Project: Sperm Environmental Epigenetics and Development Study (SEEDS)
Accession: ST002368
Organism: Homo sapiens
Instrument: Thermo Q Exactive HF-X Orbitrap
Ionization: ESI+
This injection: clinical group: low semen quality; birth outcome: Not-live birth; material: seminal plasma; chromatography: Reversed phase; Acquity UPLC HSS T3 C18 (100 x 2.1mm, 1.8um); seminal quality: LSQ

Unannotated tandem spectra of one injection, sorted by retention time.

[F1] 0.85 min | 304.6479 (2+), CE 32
m/z (Th)	Height
129.1024	999
175.1191	816
74.0602	675
203.1030	430
378.1974	359
84.0445	329
70.0653	282
84.0808	268
216.1351	243
116.0709	216
287.1347	210
304.6486	179
102.0548	159
140.0705	154
295.6429	148
231.0966	147
158.0927	121
60.0556	112
185.0924	105
56.0499	104
168.0658	103
227.1038	100
112.0867	99
154.0611	92
265.1171	88
489.2281	88
507.2380	87
269.1254	85
286.1500	82
115.0870	73
126.0548	71
291.1624	70
198.1232	69
106.0500	68
101.0707	57
379.2039	57

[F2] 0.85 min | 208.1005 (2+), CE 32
m/z (Th)	Height
84.0445	999
286.1512	332
175.1191	206
304.1607	113
116.0705	86
70.0652	63
112.0872	48
154.0615	47
287.1479	46
143.5793	45
227.1034	44
85.0480	44
102.0546	41

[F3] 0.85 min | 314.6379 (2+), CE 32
m/z (Th)	Height
88.0394	999
110.0714	899
129.1022	673
84.0445	573
133.0611	485
276.1135	330
267.6009	248
249.0972	242
221.1027	234
70.0289	223
84.0807	215
240.1416	190
340.1887	164
368.1540	158
120.0657	137
239.1145	137
257.1271	135
74.0601	130
129.0681	129
350.1478	128
306.1232	125
282.4706	123
282.8018	120
227.0657	109
248.1154	108
244.0936	106
220.1203	101
302.4844	98
297.1228	97
136.0403	96
267.1109	95
176.0832	94
404.7110	91
284.6713	89
367.1734	89
288.6085	86

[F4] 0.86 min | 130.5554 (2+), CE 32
m/z (Th)	Height
84.0445	999
133.0525	337
84.0808	337
82.0527	251
70.0653	103
84.9600	91
110.0716	89
85.0294	78
95.0487	77
107.5523	60
85.0478	55
56.0499	52

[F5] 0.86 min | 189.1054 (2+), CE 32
m/z (Th)	Height
129.1022	999
74.0602	973
84.0445	871
84.0809	762
258.1446	622
130.0867	528
56.0498	479
170.9144	412
146.9734	381
118.9428	377
116.9631	337
147.1128	303
157.0129	231
115.0385	230
90.9477	218
102.0548	214
136.9521	195
240.1330	162
157.0966	161
132.9583	150
72.9371	146
70.9578	145
85.0281	140
174.9895	137
58.0654	134
164.9851	126
100.9682	123
101.0234	121
98.9747	117
95.0602	112
158.9979	104
222.1247	100
276.1560	100
126.0556	96
74.9527	94
140.9855	93

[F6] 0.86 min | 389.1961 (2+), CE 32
m/z (Th)	Height
389.1964	999
116.0705	110
175.1192	110
166.1138	97
70.0654	85
230.6348	79
60.0446	67
84.0444	61
102.0551	60
112.0872	59
161.0932	53
143.0823	49
380.1901	48
189.0886	33
74.0601	32
171.0771	32
270.5912	28
572.2825	25
129.1024	23
98.0602	23
204.1339	22
345.6786	22
244.0845	21
113.0704	21
203.1027	21
84.0809	21
380.6908	20
110.0721	20
331.2163	18
115.0872	17
304.1596	17
328.1596	17
314.1912	16
158.0899	16
371.6746	16
366.1957	16

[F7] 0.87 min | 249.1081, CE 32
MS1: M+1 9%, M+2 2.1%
m/z (Th)	Height
120.0656	999
74.0601	576
84.0444	410
221.1033	393
102.0550	384
110.0715	326
231.0973	316
148.0605	261
130.0502	243
176.0820	216
186.0759	112
56.0498	101
232.0825	86
158.9978	81
98.9753	79
144.9814	74
140.0712	69
204.0780	63
185.0928	57
166.0609	53

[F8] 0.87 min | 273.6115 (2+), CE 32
m/z (Th)	Height
121.0287	999
167.0339	930
84.0445	686
197.0452	617
179.0342	322
196.0603	305
130.0502	281
151.0398	247
214.0710	233
110.0732	225
60.0448	209
228.1141	196
215.0545	195
150.0556	175
172.0590	169
256.0790	160
166.0493	155
168.0659	149
232.0826	139
178.0505	135
103.0390	132
141.0667	127
138.0546	123
102.0550	122
154.0507	120
70.0652	119
175.1196	116
157.0609	112
85.0287	105
113.0715	94
184.0618	92
126.0556	88
101.0711	87
185.0494	86
120.0452	85
186.0772	76

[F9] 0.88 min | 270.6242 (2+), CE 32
m/z (Th)	Height
110.0715	999
84.0445	958
248.6301	651
84.0808	475
102.0551	441
156.0771	347
129.1022	285
157.0807	259
178.0607	250
207.1107	231
221.1032	223
142.0475	221
193.1079	208
130.0505	187
249.1340	160
248.0797	146
224.1052	136
220.1191	125
72.0808	125
56.0502	125
111.0760	123
218.1025	119
148.0605	117
248.1393	110
367.2065	106
413.2186	98
152.0322	98
136.0872	96
276.1560	93
240.1215	91
216.1402	86
223.9772	85
183.5572	73
184.1074	71
225.6275	68
266.1624	64

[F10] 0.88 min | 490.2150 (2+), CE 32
m/z (Th)	Height
490.2167	999
110.0714	347
129.1022	240
133.0612	204
84.0808	183
195.0876	157
416.6880	153
244.0929	120
88.0394	101
276.1560	95
481.7103	95
481.2073	94
84.0447	77
167.0933	69
424.1923	62
314.1369	56
432.7056	53
417.1879	53
227.0660	51
266.1619	51
607.2902	46
102.0549	45
470.2350	45
112.0507	41
183.9798	37
304.1528	37
425.6927	36
288.1455	35
221.1036	34
249.0978	33
415.1839	32
259.1280	32
350.6624	31
736.3445	29
148.0610	29
423.6969	29

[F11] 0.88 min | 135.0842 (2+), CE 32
m/z (Th)	Height
110.0715	999
156.0770	498
86.0965	418
107.0855	98
91.0545	85
107.0490	68
111.0743	59
95.0608	58
69.0701	56
119.0496	43

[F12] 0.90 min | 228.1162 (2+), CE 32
m/z (Th)	Height
74.0602	999
136.0871	961
164.0824	613
84.0809	462
110.0715	446
206.1218	441
230.0010	379
95.0606	364
188.6036	358
102.0550	313
310.1866	311
84.0443	273
56.0499	235
129.1019	226
292.1786	195
175.1216	186
174.6050	175
197.6088	169
275.1493	154
173.9848	149
247.1562	146
120.0648	145
183.1176	142
155.5978	137
197.1148	133
165.5992	121
168.1010	114
58.0652	113
183.9128	104
155.1165	98
162.0344	94
156.0764	94
211.9919	94
181.1082	90
173.1277	87
81.0450	86

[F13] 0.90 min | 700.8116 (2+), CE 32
m/z (Th)	Height
700.8130	999
110.0715	146
493.2449	87
692.2996	83
159.0766	60
733.3970	51
848.4191	51
129.1026	48
691.8196	46
253.0927	43
643.3015	38
493.7446	34
692.7843	28
643.7975	23
605.3472	23
668.2227	22
985.4844	21
187.0724	20
627.7774	18
553.2015	17
147.0766	17
607.7853	16
716.3726	16
141.0662	16
408.1375	14
584.2600	14
234.1090	13
636.7817	13
849.4433	13
130.0498	12
683.3014	12
525.2066	12
628.2756	12
409.1384	11
500.2909	11
225.0984	11

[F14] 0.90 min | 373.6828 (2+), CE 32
m/z (Th)	Height
373.6824	999
136.0759	927
147.0766	785
129.1024	711
130.0500	519
110.0715	502
195.0874	428
84.0809	412
88.0393	379
84.0446	375
365.1674	329
101.0712	266
310.1393	235
209.0909	210
321.6533	202
87.0555	191
437.2281	190
167.0920	156
70.0289	154
178.0609	138
504.2268	131
356.1685	118
358.1508	115
130.1056	115
316.6587	109
102.0550	104
184.1082	104
356.6574	101
365.6654	89
226.1183	88
241.1380	87
301.1301	86
333.1665	83
308.1485	79
253.9524	72
409.2301	69

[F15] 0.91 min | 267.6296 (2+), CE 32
m/z (Th)	Height
74.0601	999
304.1614	911
249.0983	903
84.0445	670
433.2051	607
175.1194	577
110.0716	557
221.1033	552
156.0771	441
203.1029	372
176.0817	247
56.0499	236
134.0330	221
140.0707	207
228.0987	193
102.0552	188
116.0710	173
158.0925	170
135.0357	168
415.1931	166
231.0973	159
185.0927	146
70.0649	144
286.1514	132
434.2048	132
250.1001	127
168.0659	106
267.6318	104
204.0771	98
258.6230	90
305.1660	84
213.0875	82
112.0869	80
287.1364	77
166.0615	75
227.1025	74

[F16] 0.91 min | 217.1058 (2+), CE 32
m/z (Th)	Height
84.0445	999
286.1510	442
175.1192	276
304.1618	210
199.0956	188
116.0709	110
158.0807	99
70.0652	79
102.0551	76
200.1037	59
72.0810	54
287.1505	47
115.0868	46
170.9136	46
112.0877	44
269.1258	41
195.0783	41

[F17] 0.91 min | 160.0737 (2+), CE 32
m/z (Th)	Height
110.0714	999
130.5553	771
156.0769	456
136.0756	443
101.0598	392
147.0442	310
107.5525	250
119.0492	235
91.0544	188
60.0810	162
131.0569	112
151.5604	98
121.0647	90
160.0776	86
82.0525	80
107.0493	76
95.0603	71
113.0231	64
120.0569	64
133.0521	51
114.0911	51
114.0547	48
96.0444	44
55.0545	40
97.0281	40

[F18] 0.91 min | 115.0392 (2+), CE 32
m/z (Th)	Height
70.0653	999
87.0078	853
115.0387	590
87.0443	388
59.0495	178
69.0335	130
83.0128	111
97.0281	107
55.0183	80
98.0237	57
85.0285	42
84.0443	42
98.0599	42

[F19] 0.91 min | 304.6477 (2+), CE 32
m/z (Th)	Height
129.1024	999
175.1192	721
74.0602	601
203.1027	444
84.0444	359
378.1974	341
70.0654	292
287.1351	278
84.0810	248
216.1348	238
116.0705	216
102.0552	169
295.6429	164
231.0970	160
304.6476	156
140.0690	145
56.0497	137
60.0560	121
158.0932	119
185.0923	118
227.1044	115
286.1498	108
168.0652	106
126.0545	95
269.1237	92
489.2349	88
507.2452	84
112.0886	83
115.0879	82
291.1724	79
198.1239	72
154.0602	71
245.1152	70
176.1219	68
101.0706	63
265.1161	63

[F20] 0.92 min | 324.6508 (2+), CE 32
m/z (Th)	Height
112.0510	999
110.0717	474
304.1616	338
87.0554	327
175.1190	289
84.0445	252
293.1344	213
433.2041	204
315.6464	202
316.1400	199
72.0808	137
136.0759	132
88.0394	128
195.0875	123
307.6281	115
188.1031	115
272.6219	111
307.1381	107
97.0284	107
82.0652	106
415.1921	99
143.0814	93
116.0707	93
70.0654	91
285.6116	89
286.1575	85
171.0770	84
102.0550	84
544.2349	80
129.0665	79
74.0603	79
158.0918	76
305.1351	74
534.2501	71
213.0876	67
112.0873	59

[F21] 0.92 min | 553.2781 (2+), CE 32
m/z (Th)	Height
553.2836	999
129.1024	378
203.1030	165
84.0808	140
231.0976	126
147.0766	105
234.1084	102
240.1359	97
130.0502	81
186.1241	74
438.2337	59
419.2249	59
618.3219	57
84.0444	55
140.0700	54
168.0657	46
544.7623	44
217.0820	43
101.0709	37
544.2671	35
102.0550	33
185.0920	30
407.1322	29
360.1387	26
875.4641	25
746.4061	25
559.2711	25
200.1044	24
258.1469	23
480.2434	22
199.0728	22
438.7325	22
872.4539	22
530.2543	21
110.0721	21
159.0781	20

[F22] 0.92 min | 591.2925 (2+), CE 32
m/z (Th)	Height
591.2936	999
582.7800	112
110.0716	107
132.0768	100
431.2725	76
568.3298	76
226.0816	64
84.0443	59
243.1091	58
87.0554	57
129.1024	56
583.2753	47
939.4772	43
546.7629	41
115.0504	37
824.4485	35
101.0710	35
547.2685	34
209.0565	33
696.3906	30
218.1497	28
358.1385	26
84.0810	25
574.2741	22
244.0918	22
582.2863	22
195.0873	21
404.2135	21
197.1034	21
181.0617	20
342.2270	20
470.2411	19
403.7237	18
249.0995	17
98.0234	17
221.1044	17

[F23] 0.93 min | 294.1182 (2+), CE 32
m/z (Th)	Height
118.0862	999
276.1077	855
72.0809	473
258.0978	448
140.0348	306
126.0551	294
240.0869	294
88.0393	294
175.1192	234
98.0243	227
194.0819	207
370.1377	185
70.0656	150
112.0871	141
111.0444	135
84.0446	128
110.0717	123
230.1031	122
242.5946	114
385.2184	107
95.0495	101
141.0667	95
290.1453	90
484.1802	86
145.0737	81
272.1162	72
404.1897	72
221.5893	68
129.1031	63
114.0555	59
85.0286	57
255.1085	56
157.0602	52
207.5886	50
202.0711	49
87.0554	49

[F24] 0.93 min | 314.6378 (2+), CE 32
m/z (Th)	Height
129.1024	999
240.1344	384
84.0808	154
222.1239	113
223.1082	85
84.0445	81
88.0394	58
110.0716	54
195.1129	45

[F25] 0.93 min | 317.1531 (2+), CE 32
m/z (Th)	Height
136.0759	999
317.1544	425
195.0879	213
110.0715	176
129.1024	141
470.2368	117
84.0809	115
308.6402	108
276.1562	107
119.0491	101
102.0552	95
167.0927	84
178.0616	81
91.0541	75
84.0445	73
137.0794	65
413.2152	43
122.0715	41
207.1109	40

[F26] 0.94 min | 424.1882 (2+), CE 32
m/z (Th)	Height
424.1892	999
110.0715	719
84.0809	352
129.1025	320
350.6621	241
195.0874	219
84.0445	154
378.1414	135
415.1848	128
167.0931	110
351.1598	106
304.1510	102
276.1544	93
102.0551	93
148.0605	85
359.6675	83
435.1636	74
350.1465	73
230.6246	68
314.1348	64
415.6809	56
544.2214	56
470.2413	54
178.0613	45
323.1811	44
288.1461	40
572.2213	37
130.0504	36
122.0713	29

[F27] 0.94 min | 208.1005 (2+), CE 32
m/z (Th)	Height
84.0445	999
286.1511	331
175.1193	195
304.1616	101
116.0708	100
70.0653	71
287.1507	46
102.0551	43
85.0480	41
112.0870	40

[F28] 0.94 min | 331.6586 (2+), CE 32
m/z (Th)	Height
74.0602	999
432.2213	961
203.1030	781
84.0444	756
231.0976	380
147.0768	358
140.0706	333
561.2635	326
102.0550	259
286.1521	242
331.6599	242
185.0917	239
433.2146	234
56.0499	210
70.0654	200
130.0499	192
101.0713	185
303.1782	177
304.1689	172
168.0648	168
314.0753	154
269.1235	154
415.1971	141
175.1192	132
112.0870	125
414.2070	113
213.0876	109
292.1279	95
543.2531	89
115.0871	88
562.2666	84
322.6571	81
84.0807	80
88.0390	74
140.0347	70
159.0770	70

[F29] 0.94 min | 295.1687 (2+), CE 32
m/z (Th)	Height
72.0809	999
129.1021	457
140.0346	345
88.0396	331
175.1193	303
98.0239	280
490.2630	211
143.1179	183
70.0654	182
112.0872	170
419.2237	153
370.1365	151
186.1246	149
141.0652	146
259.0391	126
171.1122	123
84.0808	118
290.1444	117
242.5916	107
84.0447	98
484.1800	96
55.0548	93
157.0611	86
404.1909	81
344.1944	81
110.0723	75
150.0187	75
87.0554	71
234.1154	69
272.1114	64
214.0166	62
255.1088	53
147.0780	49
491.2643	49
116.0712	49
207.5918	48

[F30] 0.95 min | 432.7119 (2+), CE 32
m/z (Th)	Height
432.7126	999
175.1191	967
304.1614	480
158.0927	344
116.0708	287
415.1937	247
70.0652	229
370.0326	229
212.9963	208
102.0552	185
388.0450	167
84.0445	162
112.0871	150
231.0967	111
416.1785	104
398.1664	101
195.0762	101
269.1241	100
115.0870	97
129.0660	95
342.0390	93
241.0813	91
324.0294	82
147.0763	82
231.0086	81
213.0868	80
60.0558	77
60.0447	75
154.0618	70
227.1039	64
166.1130	58
167.0808	55
287.1357	50
423.7051	47
252.1005	45
113.0709	45

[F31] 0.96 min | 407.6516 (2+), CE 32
m/z (Th)	Height
159.0766	999
204.1237	492
110.0717	413
88.0395	341
187.0716	283
253.0940	190
628.2316	184
141.0660	179
84.0447	109
399.1609	99
99.0556	95
87.0554	72
482.1604	70
85.0286	70
130.0509	67
350.1143	63
514.1939	63
147.0761	60
349.1249	58
367.1377	50
235.0844	47
160.0801	47
611.2008	47
368.1228	47
114.0557	46
142.0496	45

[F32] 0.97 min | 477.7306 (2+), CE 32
m/z (Th)	Height
110.0714	999
477.7311	839
387.1933	159
195.0873	137
396.1990	101
373.1959	80
319.1403	75
129.1023	62
387.6938	61
469.2219	52
468.7255	48
636.3201	47
167.0929	46
156.0772	44

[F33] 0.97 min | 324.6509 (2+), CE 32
m/z (Th)	Height
72.0808	999
304.1614	516
174.0384	496
129.1019	481
175.1194	448
87.0552	440
316.1405	366
293.1326	339
433.2059	321
84.0444	274
315.6454	253
272.6209	203
201.1239	191
419.2233	158
171.0782	158
102.0553	157
285.6108	155
158.0925	152
307.6268	147
188.1042	147
116.0706	146
112.0515	143
286.1487	138
186.1246	137
88.0394	135
544.2344	132
415.1944	132
129.0668	122
143.0826	116
534.2473	110
268.6113	103
213.0869	100
74.0603	100
70.0654	97
293.6367	95
112.0877	95

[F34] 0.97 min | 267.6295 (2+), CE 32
m/z (Th)	Height
74.0601	999
304.1615	950
433.2041	697
84.0445	643
175.1194	608
203.1028	446
56.0497	269
116.0706	221
102.0552	196
228.0969	181
158.0931	177
140.0702	170
185.0928	165
415.1922	160
70.0654	145
231.0986	143
168.0663	130
286.1476	129
110.0720	121
305.1608	109
267.6286	108
434.2050	95
112.0868	80
221.1040	78
249.0987	75
213.0863	70
258.6237	70
115.0863	69
287.1371	69
167.0822	68
156.0771	65
199.0974	64
227.1019	59
154.0612	58
101.0713	58
250.0936	54

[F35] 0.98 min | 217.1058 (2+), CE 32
m/z (Th)	Height
84.0445	999
286.1509	420
175.1190	339
158.0806	225
304.1613	181
199.0946	173
116.0707	135
200.1033	125
70.0653	107
102.0549	90
115.0868	83
157.0966	75
112.0885	58
287.1500	54
72.0809	53
113.0714	50
186.5396	47
163.5364	46
143.5793	44
269.1219	43
154.0623	42

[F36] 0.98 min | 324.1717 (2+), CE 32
m/z (Th)	Height
72.0809	999
129.1023	437
304.1604	254
201.1240	219
87.0553	217
293.1361	208
175.1193	202
419.2280	196
433.2038	148
84.0443	146
316.1395	126
315.6487	125
548.2710	121
234.1089	120
84.0807	119
186.1244	112
102.0551	108
272.6201	105
112.0517	103
229.1177	90
285.6120	79
55.0547	78
88.0397	74
415.1976	73
70.0654	72
188.1044	69
158.0934	69
307.6244	66
171.0772	62
534.2520	62
286.1484	61
116.0716	59
174.0405	58
544.2341	56
129.0668	55
143.0822	55

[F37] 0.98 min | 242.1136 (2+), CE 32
m/z (Th)	Height
84.0445	999
130.0501	658
102.0552	483
136.0871	470
220.1187	442
164.0822	323
85.0481	283
84.0809	225
110.0718	223
131.0532	222
197.1169	212
95.0605	162
310.1877	141
292.1769	118
129.1023	108
188.1104	104
220.6210	100
275.1517	100
247.1571	99
165.6002	98
211.1125	85
211.6059	78
85.0289	70
148.0616	68
125.0717	68
183.9134	65
155.1191	62
225.0897	58
174.1142	54
197.6180	49
56.0499	47
276.1566	47
155.5979	43

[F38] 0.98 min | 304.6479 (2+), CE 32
m/z (Th)	Height
175.1192	999
129.1023	993
152.0570	880
153.0595	789
74.0601	668
203.1026	453
84.0446	415
378.1997	409
70.0653	398
287.1349	326
84.0808	297
116.0708	268
216.1344	255
304.6485	227
102.0549	215
231.0961	184
158.0928	173
295.6419	170
286.1537	164
140.0693	162
112.0876	144
154.0620	143
269.1250	138
60.0560	128
56.0499	121
217.1289	120
245.1162	117
227.1049	117
168.0666	115
185.0911	111
115.0870	111
507.2436	105
489.2264	96
126.0548	94
110.0714	94
176.1220	94

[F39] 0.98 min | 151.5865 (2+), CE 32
m/z (Th)	Height
135.0301	999
110.0349	468
109.0518	73

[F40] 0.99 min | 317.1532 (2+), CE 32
m/z (Th)	Height
136.0759	999
317.1534	419
195.0880	201
389.1977	163
110.0715	158
102.0551	157
60.0447	154
432.7148	136
470.2395	136
129.1021	117
276.1566	114
178.0621	101
308.6436	98
84.0807	89
119.0494	89
167.0936	87
84.0445	74
137.0798	73
91.0543	71
147.0775	68
175.1195	47
288.1436	46
148.0602	44
207.1116	43
435.1924	43
345.6793	41
